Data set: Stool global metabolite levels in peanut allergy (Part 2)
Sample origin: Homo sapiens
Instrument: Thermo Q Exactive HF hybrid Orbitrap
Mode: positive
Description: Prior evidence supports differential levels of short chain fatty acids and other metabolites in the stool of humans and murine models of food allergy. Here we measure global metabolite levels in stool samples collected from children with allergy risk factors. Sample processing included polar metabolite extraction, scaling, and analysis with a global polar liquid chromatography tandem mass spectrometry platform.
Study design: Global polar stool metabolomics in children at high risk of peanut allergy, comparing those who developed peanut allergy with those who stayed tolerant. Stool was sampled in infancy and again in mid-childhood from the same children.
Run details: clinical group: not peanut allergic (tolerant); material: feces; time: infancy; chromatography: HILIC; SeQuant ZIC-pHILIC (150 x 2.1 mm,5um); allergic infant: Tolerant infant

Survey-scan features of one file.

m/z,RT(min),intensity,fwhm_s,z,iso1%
140.6996,7.81,1.5e5,10,-,-
141.4338,7.81,1.4e5,12,-,-
167.0566,7.81,1.1e5,8,-,-
339.1534,7.81,9.1e4,13,-,-
200.0927,7.81,8.6e4,4,-,-
269.0865,7.83,2.6e5,16,-,-
234.0773,7.83,2.2e5,16,-,-
159.0630,7.83,1.6e5,13,-,-
230.0433,7.83,1.5e5,13,-,-
194.0556,7.83,1.4e5,13,-,-
361.2029,7.83,1.1e5,27,-,-
330.0744,7.83,1.0e5,16,-,-
132.0663,7.83,9.8e4,12,-,-
82.0530,7.83,8.1e4,8,-,-
384.1525,7.83,7.7e4,6,-,-
86.3621,7.83,7.2e4,9,-,-
310.1018,7.86,4.3e5,17,1,21
226.0697,7.86,3.4e5,16,-,-
269.0893,7.86,2.3e5,16,-,-
230.0414,7.86,1.9e5,13,-,-
116.0712,7.86,1.9e5,20,-,-
157.0613,7.86,1.2e5,10,-,-
204.0694,7.86,9.5e4,13,-,-
198.1966,7.86,9.1e4,14,-,-
240.2080,7.86,8.6e4,13,-,-
235.0709,7.86,7.6e4,10,-,-
291.0692,7.86,7.6e4,9,-,-
310.1045,7.88,4.4e5,17,1,21
226.0678,7.88,2.8e5,13,-,-
253.1307,7.88,2.5e5,31,1,24
194.0568,7.88,1.8e5,14,-,-
240.1089,7.88,1.6e5,15,-,-
201.0872,7.88,1.4e5,6,-,-
182.0923,7.88,1.2e5,9,-,-
385.0706,7.88,1.1e5,73,-,-
145.0497,7.88,1.0e5,11,-,-
97.9919,7.88,9.7e4,7,-,-
84.0451,7.88,9.2e4,20,-,-
269.1083,7.88,7.9e4,7,-,-
360.1999,7.88,7.5e4,10,-,-
361.2064,7.88,7.4e4,18,-,-
292.1028,7.88,6.8e4,24,-,-
112.0509,7.90,2.0e5,6,-,-
168.0904,7.90,1.9e5,14,-,-
186.0767,7.90,1.7e5,13,-,-
438.1280,7.90,1.5e5,19,-,-
142.0863,7.90,1.3e5,20,-,-
190.1071,7.90,1.2e5,11,-,-
289.0881,7.90,1.0e5,14,-,-
129.0552,7.90,1.0e5,15,-,-
271.0811,7.90,9.7e4,12,-,-
90.0556,7.90,9.5e4,13,-,-
101.0602,7.90,7.6e4,10,-,-
240.2058,7.90,7.6e4,17,-,-
173.0924,7.90,7.3e4,9,-,-
329.1446,7.90,6.7e4,13,-,-
511.1631,7.90,6.6e4,23,-,-
432.1730,7.93,4.4e5,21,-,-
335.1795,7.93,1.8e5,11,-,-
159.0767,7.93,1.6e5,18,-,-
335.1828,7.93,1.2e5,16,-,-
240.1066,7.93,1.2e5,23,-,-
184.0644,7.93,8.0e4,14,-,-
275.1230,7.93,7.5e4,14,-,-
132.0856,7.93,7.1e4,14,-,-
319.1931,7.93,7.0e4,10,-,-
186.1133,7.93,6.9e4,12,-,-
81.0535,7.95,1.7e5,20,-,-
298.1118,7.95,1.6e5,14,-,-
166.0870,7.95,1.1e5,10,-,-
228.0859,7.95,6.9e4,11,-,-
163.1333,7.98,2.3e5,35,-,-
147.0654,7.98,2.3e5,21,-,-
173.0673,7.98,2.0e5,19,-,-
112.0512,7.98,1.7e5,11,-,-
298.1148,7.98,1.1e5,14,-,-
217.0676,7.98,8.9e4,20,-,-
182.0932,7.98,8.8e4,13,-,-
293.1113,7.98,8.6e4,8,-,-
195.0497,7.98,8.3e4,7,-,-
343.1877,7.98,7.7e4,15,-,-
194.0851,7.98,7.3e4,20,-,-
190.0901,7.98,7.2e4,6,-,-
132.1575,7.98,6.9e4,19,-,-
86.1116,7.98,6.8e4,18,-,-
154.0502,8.00,4.7e5,15,-,-
228.0987,8.00,3.4e5,12,-,-
318.1896,8.00,3.2e5,18,1,19
546.2379,8.00,1.7e5,13,-,-
139.1488,8.00,1.6e5,18,-,-
188.0922,8.00,1.6e5,12,-,-
198.0765,8.00,1.6e5,19,-,-
208.0995,8.00,1.5e5,20,-,-
131.7420,8.00,1.1e5,10,-,-
172.0608,8.00,8.8e4,19,-,-
208.1189,8.00,8.6e4,11,-,-
293.1143,8.00,8.6e4,8,-,-
180.0449,8.00,8.2e4,8,-,-
132.0474,8.00,7.6e4,15,-,-
202.0909,8.00,6.9e4,5,-,-
197.0900,8.00,6.4e4,4,-,-
344.1431,8.00,6.4e4,7,-,-
132.0753,8.02,4.8e5,10,-,-
318.1925,8.02,3.9e5,14,1,15
173.0676,8.02,2.7e5,5,-,-
173.1289,8.02,2.1e5,7,-,-
194.0486,8.02,1.3e5,5,-,-
218.1030,8.02,1.1e5,14,-,-
433.1733,8.02,1.0e5,21,-,-
91.1077,8.02,9.3e4,5,-,-
132.0868,8.02,8.5e4,10,-,-
202.2283,8.02,8.5e4,13,-,-
343.1917,8.02,8.0e4,12,-,-
326.1792,8.02,7.6e4,10,-,-
391.2839,8.02,7.0e4,16,-,-
241.1182,8.02,6.4e4,15,-,-
228.0977,8.04,3.1e5,18,-,-
212.1136,8.04,1.7e5,14,-,-
69.0707,8.04,1.6e5,15,-,-
153.0662,8.04,1.4e5,15,-,-
127.0728,8.04,1.1e5,7,-,-
220.1187,8.04,1.0e5,21,-,-
327.0094,8.04,8.7e4,7,-,-
574.1814,8.04,8.4e4,22,-,-
314.1458,8.04,7.6e4,11,-,-
342.1096,8.04,6.5e4,8,-,-
119.0898,8.07,9.2e4,18,-,-
362.9642,8.07,7.6e4,18,-,-
473.2039,8.09,4.7e5,15,1,16
178.0536,8.09,3.8e5,11,-,-
208.1009,8.09,2.4e5,18,-,-
366.1182,8.09,2.1e5,18,-,-
366.1221,8.09,1.8e5,20,-,-
173.1290,8.09,1.7e5,8,-,-
139.0897,8.09,1.7e5,18,-,-
84.0815,8.09,1.5e5,29,-,-
194.0487,8.09,1.5e5,5,-,-
379.0657,8.09,1.3e5,15,-,-
155.0690,8.09,1.3e5,4,-,-
114.0669,8.09,1.1e5,9,-,-
316.1769,8.09,1.1e5,11,-,-
188.0927,8.09,1.0e5,9,-,-
144.1024,8.09,9.9e4,18,-,-
444.1684,8.09,8.6e4,17,-,-
397.1329,8.09,8.3e4,20,-,-
324.0992,8.11,5.2e5,17,1,16
249.1223,8.11,3.5e5,19,-,-
203.0559,8.11,1.5e5,19,-,-
158.0817,8.11,1.4e5,8,-,-
212.1118,8.11,1.4e5,16,-,-
90.0556,8.11,1.2e5,19,-,-
241.1536,8.11,1.2e5,19,-,-
232.1191,8.11,1.0e5,18,-,-
232.1172,8.11,1.0e5,21,-,-
462.1064,8.11,1.0e5,8,-,-
308.2081,8.11,9.7e4,11,-,-
217.0692,8.11,9.6e4,14,-,-
429.2065,8.11,9.2e4,13,-,-
305.0884,8.11,8.4e4,9,-,-
289.1390,8.11,8.4e4,8,-,-
316.1735,8.11,7.3e4,14,-,-
244.1169,8.11,7.0e4,11,-,-
202.1072,8.11,6.6e4,11,-,-
182.1028,8.11,6.5e4,15,-,-
329.0071,8.11,6.4e4,22,-,-
249.1244,8.13,3.0e5,21,-,-
249.0595,8.13,2.6e5,14,-,-
231.1714,8.13,2.0e5,22,-,-
131.0901,8.13,1.7e5,24,-,-
305.0856,8.13,1.1e5,15,-,-
198.0770,8.13,1.1e5,11,-,-
725.1732,8.13,9.5e4,15,-,-
444.1739,8.13,8.8e4,5,-,-
338.3437,8.13,7.9e4,63,-,-
362.9666,8.13,6.7e4,12,-,-
150.0248,8.16,3.4e5,9,-,-
214.0910,8.16,2.7e5,42,-,-
148.0608,8.16,2.5e5,17,-,-
231.1695,8.16,2.4e5,21,-,-
358.2566,8.16,1.9e5,15,-,-
280.1403,8.16,1.9e5,27,-,-
249.0617,8.16,1.8e5,21,-,-
545.1954,8.16,1.8e5,15,1,39
358.0097,8.16,1.7e5,9,-,-
148.0429,8.16,1.1e5,9,-,-
132.0663,8.16,9.5e4,11,-,-
474.2053,8.16,8.8e4,18,-,-
385.0740,8.16,7.5e4,11,-,-
273.1692,8.16,6.9e4,7,-,-
308.2048,8.16,6.8e4,21,-,-
150.0913,8.20,4.5e5,7,-,-
501.1904,8.20,4.0e5,13,1,27
501.1954,8.20,3.7e5,12,1,29
496.1706,8.20,3.0e5,14,1,9
262.1273,8.20,2.1e5,16,-,-
88.0912,8.20,1.8e5,17,-,-
491.1595,8.20,1.7e5,13,-,-
379.0612,8.20,1.6e5,21,-,-
121.0401,8.20,1.6e5,17,-,-
174.0764,8.20,1.3e5,7,-,-
